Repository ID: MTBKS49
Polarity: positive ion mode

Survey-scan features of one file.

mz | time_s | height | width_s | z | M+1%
102.074 | 1013 | 7.5e1 | 39 | - | -
560.438 | 1013 | 3.3e1 | 3 | - | -
182.187 | 1013 | 2.9e1 | 5 | - | -
589.484 | 1014 | 2.5e1 | 4 | - | -
611.186 | 1015 | 3.6e1 | 4 | - | -
608.294 | 1016 | 8.3e1 | 4 | - | -
719.398 | 1016 | 2.9e1 | 3 | - | -
612.187 | 1016 | 2.5e1 | 4 | - | -
771.481 | 1016 | 8.0e1 | 4 | - | -
759.412 | 1016 | 4.8e1 | 4 | - | -
692.416 | 1016 | 3.9e1 | 4 | - | -
674.412 | 1016 | 2.7e1 | 4 | - | -
170.095 | 1016 | 2.6e1 | 4 | - | -
623.369 | 1017 | 3.5e1 | 7 | - | -
124.086 | 1017 | 2.4e1 | 16 | - | -
778.537 | 1017 | 9.4e1 | 6 | - | -
810.526 | 1017 | 7.6e1 | 4 | - | -
747.496 | 1018 | 1.0e2 | 6 | 1 | 46
826.542 | 1018 | 1.0e2 | 6 | 1 | 53
583.428 | 1018 | 4.9e1 | 4 | - | -
686.440 | 1018 | 3.1e1 | 3 | - | -
838.557 | 1018 | 3.1e1 | 4 | - | -
847.563 | 1018 | 9.4e1 | 4 | - | -
848.571 | 1018 | 9.0e1 | 5 | 1 | 51
834.564 | 1018 | 8.5e1 | 5 | - | -
515.367 | 1018 | 5.6e1 | 5 | - | -
475.338 | 1018 | 5.2e1 | 4 | - | -
333.240 | 1018 | 3.7e1 | 4 | - | -
808.543 | 1018 | 3.5e1 | 5 | 1 | 63
893.563 | 1018 | 2.4e1 | 3 | - | -
233.185 | 1019 | 6.6e1 | 3 | - | -
926.586 | 1019 | 4.6e1 | 6 | - | -
469.274 | 1019 | 4.4e1 | 4 | - | -
1084.836 | 1019 | 9.0e1 | 4 | - | -
337.269 | 1019 | 5.7e1 | 6 | - | -
1086.847 | 1019 | 3.9e1 | 3 | - | -
811.528 | 1019 | 3.8e1 | 3 | 1 | 56
215.178 | 1019 | 3.4e1 | 3 | - | -
626.471 | 1019 | 3.1e1 | 4 | - | -
646.393 | 1019 | 2.4e1 | 5 | 1 | 46
810.536 | 1020 | 8.5e1 | 4 | 1 | 54
779.543 | 1020 | 5.8e1 | 5 | - | -
836.555 | 1020 | 4.3e1 | 3 | - | -
543.399 | 1020 | 3.2e1 | 8 | - | -
477.324 | 1020 | 2.8e1 | 4 | - | -
516.369 | 1020 | 2.3e1 | 4 | - | -
321.313 | 1020 | 7.1e1 | 3 | - | -
663.392 | 1020 | 4.8e1 | 2 | - | -
479.331 | 1020 | 3.5e1 | 5 | - | -
816.496 | 1020 | 2.5e1 | 6 | - | -
338.787 | 1020 | 2.4e1 | 3 | - | -
605.363 | 1021 | 5.3e1 | 8 | - | -
559.390 | 1021 | 2.7e1 | 5 | - | -
712.444 | 1021 | 2.5e1 | 4 | - | -
703.418 | 1021 | 6.9e1 | 6 | 1 | 51
685.432 | 1021 | 4.7e1 | 3 | - | -
719.384 | 1021 | 4.2e1 | 4 | - | -
760.441 | 1022 | 8.5e1 | 6 | 1 | 50
772.484 | 1022 | 6.6e1 | 4 | - | -
228.194 | 1022 | 6.3e1 | 4 | - | -
312.322 | 1022 | 4.9e1 | 4 | 1 | 25
759.406 | 1022 | 4.9e1 | 3 | - | -
645.395 | 1022 | 4.9e1 | 9 | 1 | 50
674.412 | 1022 | 2.9e1 | 7 | - | -
973.524 | 1022 | 2.6e1 | 5 | - | -
720.410 | 1022 | 9.0e1 | 5 | - | -
632.484 | 1022 | 4.3e1 | 3 | - | -
692.427 | 1022 | 3.8e1 | 4 | - | -
732.455 | 1022 | 3.6e1 | 5 | - | -
957.555 | 1022 | 2.6e1 | 3 | - | -
177.053 | 1022 | 2.3e1 | 4 | - | -
611.187 | 1023 | 7.8e1 | 5 | - | -
536.159 | 1023 | 6.0e1 | 4 | 1 | 49
236.961 | 1023 | 3.0e1 | 4 | - | -
612.183 | 1023 | 6.3e1 | 5 | 1 | 42
606.281 | 1024 | 6.7e1 | 21 | - | -
171.147 | 1024 | 2.3e1 | 23 | - | -
188.956 | 1025 | 4.8e1 | 12 | - | -
182.187 | 1025 | 3.5e1 | 8 | - | -
493.240 | 1026 | 2.8e1 | 5 | - | -
950.531 | 1026 | 2.7e1 | 4 | - | -
170.096 | 1026 | 2.4e1 | 9 | - | -
177.056 | 1026 | 2.3e1 | 5 | - | -
489.357 | 1027 | 4.7e1 | 4 | - | -
949.503 | 1027 | 2.4e1 | 4 | - | -
608.289 | 1027 | 8.0e1 | 25 | - | -
570.431 | 1027 | 3.8e1 | 6 | - | -
1045.491 | 1028 | 5.0e1 | 9 | - | -
596.471 | 1028 | 3.0e1 | 6 | - | -
336.259 | 1028 | 4.8e1 | 16 | - | -
146.981 | 1028 | 3.7e1 | 13 | - | -
893.497 | 1028 | 3.0e1 | 5 | - | -
929.568 | 1029 | 8.2e1 | 21 | - | -
933.524 | 1029 | 4.4e1 | 12 | 1 | 61
149.022 | 1029 | 4.3e1 | 21 | - | -
554.513 | 1029 | 4.1e1 | 3 | 1 | 27
1046.476 | 1029 | 3.6e1 | 3 | - | -
980.627 | 1029 | 3.5e1 | 12 | - | -
952.574 | 1029 | 2.7e1 | 6 | - | -
1044.488 | 1029 | 2.6e1 | 14 | - | -
419.313 | 1030 | 8.3e1 | 10 | - | -
557.598 | 1030 | 3.7e1 | 2 | - | -
849.492 | 1030 | 3.5e1 | 8 | - | -
888.524 | 1030 | 9.9e1 | 21 | - | -
976.535 | 1030 | 7.0e1 | 8 | 1 | 49
595.469 | 1030 | 6.8e1 | 12 | - | -
409.373 | 1030 | 4.1e1 | 4 | - | -
267.263 | 1030 | 3.5e1 | 4 | - | -
982.630 | 1030 | 3.2e1 | 7 | - | -
976.552 | 1031 | 6.5e1 | 14 | - | -
236.964 | 1031 | 3.9e1 | 6 | - | -
170.093 | 1031 | 3.0e1 | 25 | - | -
392.284 | 1031 | 3.0e1 | 10 | - | -
530.395 | 1031 | 2.9e1 | 8 | - | -
1046.495 | 1031 | 2.8e1 | 3 | - | -
949.500 | 1031 | 2.5e1 | 2 | - | -
569.420 | 1031 | 7.9e1 | 9 | - | -
1043.485 | 1031 | 5.2e1 | 13 | - | -
493.248 | 1031 | 2.6e1 | 4 | - | -
609.298 | 1031 | 2.3e1 | 4 | - | -
440.357 | 1032 | 3.1e1 | 16 | - | -
529.384 | 1032 | 6.9e1 | 4 | - | -
893.486 | 1032 | 3.6e1 | 17 | - | -
484.385 | 1032 | 2.5e1 | 6 | - | -
190.958 | 1033 | 4.8e1 | 15 | - | -
182.187 | 1033 | 3.5e1 | 7 | - | -
934.524 | 1034 | 2.4e1 | 4 | - | -
490.359 | 1034 | 2.3e1 | 7 | - | -
570.424 | 1034 | 5.0e1 | 12 | - | -
530.387 | 1034 | 3.2e1 | 11 | - | -
528.408 | 1034 | 2.3e1 | 10 | - | -
391.276 | 1035 | 5.9e1 | 5 | - | -
849.504 | 1035 | 4.6e1 | 15 | - | -
146.981 | 1035 | 3.3e1 | 17 | - | -
337.267 | 1035 | 2.9e1 | 9 | - | -
770.584 | 1036 | 3.1e1 | 8 | - | -
146.979 | 1036 | 3.1e1 | 5 | - | -
956.619 | 1036 | 1.0e2 | 9 | - | -
188.958 | 1036 | 5.8e1 | 26 | - | -
617.505 | 1036 | 3.6e1 | 3 | - | -
889.533 | 1037 | 5.1e1 | 15 | - | -
484.377 | 1038 | 3.1e1 | 13 | - | -
949.493 | 1038 | 2.8e1 | 14 | - | -
529.380 | 1039 | 5.7e1 | 6 | - | -
853.445 | 1039 | 3.6e1 | 12 | - | -
930.559 | 1039 | 2.6e1 | 7 | - | -
848.498 | 1040 | 9.0e1 | 22 | - | -
569.418 | 1040 | 5.6e1 | 6 | - | -
182.189 | 1040 | 3.3e1 | 9 | - | -
236.963 | 1040 | 3.7e1 | 6 | - | -
177.053 | 1040 | 2.6e1 | 16 | - | -
960.564 | 1041 | 4.5e1 | 8 | - | -
904.684 | 1042 | 4.3e1 | 3 | 1 | 50
1045.467 | 1042 | 2.3e1 | 6 | - | -
190.958 | 1043 | 4.5e1 | 12 | - | -
146.978 | 1043 | 2.9e1 | 8 | - | -
747.516 | 1043 | 2.8e1 | 5 | - | -
861.682 | 1043 | 2.4e1 | 5 | - | -
862.475 | 1043 | 2.3e1 | 12 | 1 | 72
860.663 | 1044 | 4.8e1 | 4 | 1 | 45
933.522 | 1044 | 2.9e1 | 7 | - | -
102.091 | 1044 | 4.5e1 | 23 | - | -
440.352 | 1044 | 2.6e1 | 5 | - | -
750.522 | 1044 | 2.3e1 | 5 | - | -
890.514 | 1044 | 2.3e1 | 4 | - | -
763.511 | 1045 | 9.9e1 | 4 | - | -
773.601 | 1045 | 3.1e1 | 5 | - | -
309.236 | 1046 | 8.6e1 | 3 | - | -
503.367 | 1046 | 4.6e1 | 7 | - | -
722.434 | 1046 | 4.4e1 | 4 | - | -
855.413 | 1046 | 7.3e1 | 3 | 1 | 55
772.611 | 1046 | 6.0e1 | 3 | - | -
660.431 | 1046 | 3.8e1 | 3 | - | -
461.322 | 1046 | 2.7e1 | 3 | - | -
698.442 | 1047 | 7.6e1 | 5 | 1 | 43
700.456 | 1047 | 7.4e1 | 4 | - | -
501.351 | 1047 | 4.1e1 | 4 | - | -
660.416 | 1047 | 4.1e1 | 5 | - | -
236.964 | 1047 | 3.4e1 | 4 | - | -
858.411 | 1047 | 3.2e1 | 3 | 1 | 50
822.453 | 1047 | 3.0e1 | 5 | - | -
701.475 | 1047 | 2.9e1 | 5 | - | -
728.590 | 1047 | 6.8e1 | 4 | - | -
778.521 | 1047 | 5.0e1 | 3 | - | -
777.495 | 1047 | 4.6e1 | 4 | - | -
463.323 | 1047 | 3.7e1 | 4 | - | -
102.074 | 1048 | 5.8e1 | 14 | 1 | 14
731.455 | 1048 | 6.6e1 | 5 | - | -
684.561 | 1048 | 4.8e1 | 4 | - | -
608.296 | 1048 | 3.9e1 | 7 | - | -
742.492 | 1048 | 2.7e1 | 5 | - | -
337.268 | 1049 | 5.0e1 | 6 | - | -
757.516 | 1049 | 6.6e1 | 5 | - | -
806.567 | 1049 | 5.1e1 | 4 | - | -
836.580 | 1049 | 3.6e1 | 4 | 1 | 58
809.518 | 1049 | 3.5e1 | 4 | - | -
758.529 | 1049 | 3.4e1 | 4 | 1 | 35
309.203 | 1049 | 2.4e1 | 5 | - | -
261.218 | 1049 | 2.3e1 | 3 | - | -
838.572 | 1050 | 5.7e1 | 3 | - | -
